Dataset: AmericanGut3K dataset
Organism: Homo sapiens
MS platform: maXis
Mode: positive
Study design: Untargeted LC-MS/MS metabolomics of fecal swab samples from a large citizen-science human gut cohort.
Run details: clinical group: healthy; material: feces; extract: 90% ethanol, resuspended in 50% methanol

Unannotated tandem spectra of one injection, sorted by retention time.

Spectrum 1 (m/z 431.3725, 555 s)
98.984 999
116.995 168
151.075 102
163.107 91
165.088 129
167.067 145
195.102 111
429.212 102
429.289 143
429.381 214

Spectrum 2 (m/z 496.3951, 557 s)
87.043 251
98.983 999
267.174 312
284.239 72
363.786 71
435.364 179
436.355 81
457.336 79
494.502 81
494.571 740

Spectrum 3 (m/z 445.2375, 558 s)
139.073 60
154.163 72
267.192 74
308.301 53
399.230 125
425.309 60
443.255 91
443.299 357
443.335 215
445.238 999

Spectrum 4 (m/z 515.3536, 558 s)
98.983 119
155.070 66
227.204 98
269.072 78
269.122 76
422.196 88
512.375 71
513.366 76
513.410 66
515.359 999

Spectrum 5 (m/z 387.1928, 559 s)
135.115 67
147.007 56
341.191 222
368.276 88
372.299 91
385.104 93
385.148 64
385.212 75
385.252 115
387.195 999

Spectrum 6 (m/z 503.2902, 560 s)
87.042 111
98.985 114
103.039 100
117.092 153
147.082 72
168.077 114
245.159 103
365.315 89
501.311 80
503.283 999

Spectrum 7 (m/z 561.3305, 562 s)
124.087 244
183.109 111
282.279 489
310.314 566
407.299 105
559.376 987
559.479 195
559.522 139
559.588 124
561.324 999

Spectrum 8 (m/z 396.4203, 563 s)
97.065 59
119.083 79
172.172 64
200.202 220
228.233 64
257.264 59
360.787 102
380.338 59
393.209 64
396.422 999

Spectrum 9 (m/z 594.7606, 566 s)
117.071 155
117.091 999
175.134 702
204.154 268
215.146 258
233.176 316
241.173 177
291.216 135
310.315 641
311.313 132

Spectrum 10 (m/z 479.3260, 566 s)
98.983 999
116.994 96
177.109 50
267.168 88
268.169 61
311.108 63
435.356 107
436.352 65
477.425 67
479.329 126

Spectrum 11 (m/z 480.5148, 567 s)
87.042 185
98.982 143
181.152 112
212.227 88
227.208 91
271.140 88
461.280 161
464.469 100
478.534 85
480.517 999

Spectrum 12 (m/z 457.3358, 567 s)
166.058 743
191.112 589
203.114 769
262.848 871
303.276 436
436.403 999
454.347 871
454.436 512
455.279 948
455.372 820

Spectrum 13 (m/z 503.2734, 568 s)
193.106 74
199.134 71
372.750 74
385.253 66
411.267 84
437.958 66
457.285 107
501.314 81
501.471 155
503.278 999

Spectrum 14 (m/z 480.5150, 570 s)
87.044 42
98.986 174
100.989 46
124.939 44
177.095 49
282.284 61
286.305 44
287.141 50
311.133 99
480.517 999

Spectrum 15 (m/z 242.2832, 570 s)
241.171 121
241.859 108
242.285 999

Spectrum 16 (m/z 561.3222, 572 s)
124.087 244
125.086 176
127.089 114
282.281 111
283.270 127
299.316 187
310.311 273
559.384 999
559.499 160
561.328 677

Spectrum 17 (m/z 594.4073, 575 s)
217.165 343
226.084 485
255.235 352
283.273 409
310.309 999
311.295 352
312.292 447
591.383 523
592.419 447
592.603 400

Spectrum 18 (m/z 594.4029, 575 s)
133.100 73
137.104 71
255.230 96
257.934 105
283.268 110
310.316 115
311.295 115
591.339 124
592.430 73
594.409 999

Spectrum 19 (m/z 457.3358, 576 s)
98.986 39
190.899 35
192.904 35
353.301 44
411.276 48
411.970 51
416.380 39
455.337 48
455.400 30
457.342 999

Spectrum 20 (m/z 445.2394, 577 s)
165.094 84
183.058 60
224.071 84
279.121 100
341.196 68
359.034 63
399.238 215
440.283 76
443.336 472
445.245 999

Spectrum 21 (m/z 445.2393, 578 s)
98.983 74
145.100 57
162.051 63
358.258 61
399.243 95
426.318 72
443.146 51
443.300 184
443.331 372
445.240 999

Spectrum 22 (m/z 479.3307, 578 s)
85.102 90
87.038 86
98.984 999
116.996 150
255.236 66
267.174 97
311.307 57
435.346 66
436.362 73
479.325 515

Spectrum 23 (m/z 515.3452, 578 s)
85.100 131
109.100 107
163.151 79
167.051 138
303.131 72
345.138 83
512.391 100
513.333 145
513.516 172
515.352 999

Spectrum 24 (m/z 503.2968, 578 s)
251.170 523
445.251 380
457.281 999
501.372 452

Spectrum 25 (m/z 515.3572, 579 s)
135.117 51
188.103 61
190.905 68
289.160 54
290.793 61
471.311 68
511.513 56
512.441 149
513.371 137
515.354 999

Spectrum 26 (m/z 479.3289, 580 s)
90.978 59
98.983 900
100.990 70
195.888 83
267.174 106
268.174 104
271.032 65
435.362 142
436.375 61
479.323 999

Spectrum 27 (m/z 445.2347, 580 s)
89.062 85
90.975 58
176.135 51
226.025 58
324.990 71
341.200 51
389.356 58
400.257 62
443.308 143
445.238 999

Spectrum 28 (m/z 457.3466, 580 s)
290.172 110
307.164 54
353.239 54
454.337 64
457.342 999

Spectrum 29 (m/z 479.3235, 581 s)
87.046 100
98.984 999
131.069 76
227.200 84
266.285 74
267.172 193
434.813 74
435.355 76
436.379 82
479.321 767

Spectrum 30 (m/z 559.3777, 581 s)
81.031 213
87.042 153
371.190 153
436.380 204
457.283 170
515.315 612
556.368 196
557.380 238
557.436 242
559.381 999

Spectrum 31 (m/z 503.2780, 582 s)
133.088 454
141.128 522
199.063 636
202.166 726
234.144 431
290.898 681
299.126 568
304.286 885
457.274 999
500.420 522

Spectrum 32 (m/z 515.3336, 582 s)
83.059 590
89.058 459
98.983 705
133.084 360
181.949 311
263.160 475
332.185 442
341.178 311
513.330 999
513.511 311

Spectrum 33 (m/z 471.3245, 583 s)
89.056 62
98.987 52
171.013 47
203.037 83
311.277 65
425.216 65
425.996 54
468.258 75
469.251 104
471.327 999

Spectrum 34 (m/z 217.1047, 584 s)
174.955 162
194.964 88
217.106 999

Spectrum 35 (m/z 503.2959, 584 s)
164.140 520
292.315 957
309.285 770
316.140 479
350.961 749
457.275 999
462.995 749
471.160 583
496.308 603
501.291 666

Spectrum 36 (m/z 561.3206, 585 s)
124.085 173
125.086 116
147.116 110
310.324 236
501.675 116
515.327 218
559.378 999
559.419 280
559.521 110
561.324 856

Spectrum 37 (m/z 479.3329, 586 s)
98.984 999
267.182 157
310.292 130
311.138 85
312.152 134
313.140 99
436.359 188
437.359 90
476.284 94
476.864 108

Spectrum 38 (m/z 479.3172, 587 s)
98.983 931
267.173 93
286.083 93
299.138 84
311.130 74
386.943 77
435.371 99
436.360 155
437.379 84
479.324 999

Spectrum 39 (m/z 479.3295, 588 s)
98.983 344
154.003 94
241.221 54
267.166 72
274.710 61
312.140 59
435.359 337
436.366 150
477.285 59
479.326 999

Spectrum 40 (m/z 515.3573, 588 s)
101.100 80
167.210 80
179.002 88
229.188 83
267.175 62
399.268 67
466.260 59
512.416 91
512.538 80
515.351 999

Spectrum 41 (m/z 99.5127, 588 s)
74.937 575
88.002 624
98.008 999

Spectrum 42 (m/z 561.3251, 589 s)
124.087 144
154.058 90
282.274 92
311.299 90
385.009 81
458.274 81
515.304 65
559.382 785
559.508 71
561.324 999

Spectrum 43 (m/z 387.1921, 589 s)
177.010 29
256.121 45
263.143 31
341.185 69
361.820 26
371.225 43
385.222 33
385.256 110
385.361 31
387.197 999

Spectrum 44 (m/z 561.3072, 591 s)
124.084 287
222.863 64
270.230 67
284.297 69
299.140 71
515.321 202
516.325 124
559.319 73
559.376 999
559.513 110

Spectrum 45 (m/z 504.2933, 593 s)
135.968 166
191.130 222
257.077 166
273.109 182
283.261 206
457.271 841
458.282 420
501.334 579
502.354 246
504.288 999

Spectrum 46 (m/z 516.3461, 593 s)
115.069 357
175.101 273
261.214 336
264.266 378
312.180 315
430.877 305
479.335 494
494.141 326
514.388 252
516.353 999

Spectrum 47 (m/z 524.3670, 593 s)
190.902 181
270.277 119
283.268 85
311.302 101
323.102 98
471.994 93
479.329 93
480.327 111
522.596 999
524.359 95

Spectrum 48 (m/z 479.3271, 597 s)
98.983 328
140.902 56
214.251 90
221.073 72
253.045 69
268.176 59
311.137 69
340.128 56
476.478 56
479.324 999

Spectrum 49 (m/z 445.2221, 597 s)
133.090 333
223.145 269
246.951 236
277.915 193
295.183 311
335.277 215
399.236 966
400.234 387
443.296 505
443.335 999

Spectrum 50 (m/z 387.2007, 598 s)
80.951 72
113.051 64
181.033 64
218.153 50
246.901 64
304.138 70
341.196 62
385.222 132
385.260 191
387.196 999

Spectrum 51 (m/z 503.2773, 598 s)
275.185 454
359.216 509
397.821 527
399.219 472
399.253 509
418.681 436
457.271 999
500.354 509
501.307 600
501.520 509

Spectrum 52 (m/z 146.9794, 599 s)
103.055 73
123.963 999
133.963 244
146.976 228

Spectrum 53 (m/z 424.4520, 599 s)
90.975 46
132.985 58
148.112 55
162.135 55
227.233 52
231.139 53
380.754 48
383.133 48
407.351 45
424.455 999

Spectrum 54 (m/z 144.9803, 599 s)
117.960 47
117.981 72
121.965 999
131.963 138
144.982 248

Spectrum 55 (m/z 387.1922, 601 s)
149.041 330
184.024 319
285.821 206
341.196 422
384.326 288
385.214 783
385.258 999

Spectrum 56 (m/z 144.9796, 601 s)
121.965 999
123.962 40
131.963 284
132.962 43
144.981 155

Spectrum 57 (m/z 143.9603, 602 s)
116.970 128
117.982 106
121.965 999
131.961 148

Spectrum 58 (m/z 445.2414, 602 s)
107.968 77
121.092 51
184.053 63
399.237 77
403.285 51
425.966 69
426.514 57
442.289 71
443.310 128
445.241 999

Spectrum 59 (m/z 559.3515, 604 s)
233.917 603
311.229 534
333.270 620
427.073 603
515.353 672
516.343 672
556.310 689
556.411 947
557.354 999
557.497 775

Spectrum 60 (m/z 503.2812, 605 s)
162.107 58
213.014 77
321.143 48
336.989 53
361.992 46
399.239 48
411.277 70
459.342 62
501.518 82
503.281 999

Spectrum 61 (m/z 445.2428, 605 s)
210.937 59
296.193 45
341.200 86
379.335 63
399.235 147
400.883 56
443.302 165
445.238 999

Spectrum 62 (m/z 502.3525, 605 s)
127.036 201
180.998 216
203.131 237
215.036 230
306.985 309
311.291 302
318.187 230
437.200 216
457.273 518
502.354 999

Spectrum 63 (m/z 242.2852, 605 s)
85.100 123
124.086 24
142.155 30
209.874 31
218.879 45
242.286 999

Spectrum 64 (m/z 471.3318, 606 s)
85.101 73
153.086 56
216.928 89
241.238 77
255.238 77
263.241 80
269.004 91
446.010 77
468.362 127
471.328 999

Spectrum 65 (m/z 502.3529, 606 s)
172.982 507
173.008 539
210.012 571
311.296 729
317.691 491
371.178 602
377.144 507
457.280 904
481.338 444
502.354 999

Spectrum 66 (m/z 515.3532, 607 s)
89.056 54
168.977 59
208.890 57
217.001 54
379.014 50
389.356 61
467.383 61
474.021 65
513.357 165
515.354 999

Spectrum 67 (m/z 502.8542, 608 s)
181.983 437
182.992 406
210.013 390
311.298 999
324.096 437
331.155 390
367.120 437
395.028 468
501.319 920
502.856 749

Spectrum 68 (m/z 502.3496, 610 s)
162.900 877
163.039 706
168.074 755
247.205 780
256.242 950
311.292 999
339.122 974
457.274 804
458.318 682
460.995 877

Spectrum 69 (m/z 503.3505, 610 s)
134.960 310
181.835 378
295.185 310
311.292 999
386.121 330
415.227 310
447.357 301
457.273 776
501.253 301
503.346 747

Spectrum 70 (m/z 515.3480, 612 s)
159.134 97
208.911 57
426.790 62
430.396 75
469.361 78
499.813 57
512.381 59
513.391 62
513.568 67
515.355 999

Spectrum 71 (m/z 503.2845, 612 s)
162.073 72
221.029 70
309.089 60
311.316 65
316.690 77
339.212 101
385.221 60
457.281 285
473.163 65
503.281 999

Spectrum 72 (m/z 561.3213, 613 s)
283.260 43
309.080 45
330.843 58
399.216 51
515.328 125
559.318 58
559.381 898
559.506 85
559.546 54
561.326 999

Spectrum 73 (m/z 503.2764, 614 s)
207.010 446
249.022 405
251.046 432
311.293 486
339.090 405
367.126 662
393.365 513
457.273 999
473.165 527
501.340 837

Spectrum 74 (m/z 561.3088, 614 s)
90.977 83
213.005 83
310.313 230
354.979 80
457.259 146
515.314 130
516.323 87
536.860 110
559.378 999
559.517 260

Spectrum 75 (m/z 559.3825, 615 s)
87.044 140
133.082 116
457.279 86
497.991 65
514.374 63
515.322 175
556.377 140
556.534 82
557.373 163
559.378 999

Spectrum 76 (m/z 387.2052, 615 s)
80.947 316
258.965 329
282.712 215
283.146 316
341.198 278
343.989 278
385.251 999
385.294 493

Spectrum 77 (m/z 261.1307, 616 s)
115.959 60
180.062 54
200.955 96
206.120 57
228.889 65
230.859 78
238.875 54
246.119 47
261.131 999

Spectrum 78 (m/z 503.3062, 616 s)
162.990 632
298.062 367
311.295 999
317.165 353
339.199 367
427.150 661
429.151 426
457.280 411
501.339 602
501.392 426

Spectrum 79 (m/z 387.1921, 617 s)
112.084 293
283.160 165
318.981 266
320.152 174
341.191 614
371.228 248
385.251 999
385.295 385

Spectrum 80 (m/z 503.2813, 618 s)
162.906 57
278.251 43
295.062 59
311.295 98
353.228 85
356.245 44
457.289 112
458.279 41
501.338 108
503.280 999

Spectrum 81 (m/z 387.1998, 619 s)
115.967 70
176.072 59
216.930 72
218.116 106
283.152 54
295.184 67
341.204 198
342.193 159
385.255 289
387.198 999

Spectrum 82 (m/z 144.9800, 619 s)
116.971 35
117.980 66
121.966 999
131.825 35
131.961 330
132.963 47
134.975 42
144.982 354

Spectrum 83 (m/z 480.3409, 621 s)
85.099 555
155.013 722
215.182 805
290.950 805
297.066 999
355.346 583
365.947 555
381.425 555
383.137 555
436.307 666

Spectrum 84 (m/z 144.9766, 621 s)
117.984 56
121.966 999
123.966 91
124.123 39
131.960 186

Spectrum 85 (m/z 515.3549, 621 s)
80.950 432
165.091 337
203.176 270
255.218 378
261.130 257
353.232 216
469.232 310
469.311 729
470.324 216
512.377 999

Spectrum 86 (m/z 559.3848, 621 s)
87.043 233
224.058 64
473.118 75
507.839 85
516.329 85
536.945 85
556.367 226
556.409 75
557.350 71
559.383 999

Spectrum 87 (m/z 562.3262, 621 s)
263.239 132
282.281 151
310.315 132
465.969 119
515.329 154
559.380 970
559.518 366
560.382 514
560.527 234
562.328 999

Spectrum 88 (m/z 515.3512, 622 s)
230.970 63
250.901 58
344.231 73
353.007 61
426.764 63
426.803 66
435.056 76
498.255 58
509.538 73
515.355 999

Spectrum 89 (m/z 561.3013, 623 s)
259.108 75
282.278 148
310.309 66
457.270 89
459.283 56
473.267 78
486.290 54
515.316 106
559.381 999
559.510 89

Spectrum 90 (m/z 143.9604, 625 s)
103.956 55
117.977 61
120.966 44
121.966 999
126.958 68
131.960 136
141.983 48

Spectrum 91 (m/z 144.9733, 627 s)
121.966 999
122.970 33
123.965 61
131.961 227

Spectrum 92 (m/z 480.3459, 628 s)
124.937 444
141.050 500
178.118 629
227.205 500
294.178 463
298.065 537
307.055 500
311.137 722
383.118 481
480.340 999

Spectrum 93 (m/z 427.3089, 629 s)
147.117 618
229.123 309
259.129 999
357.990 527
378.782 327
425.119 509
425.365 490
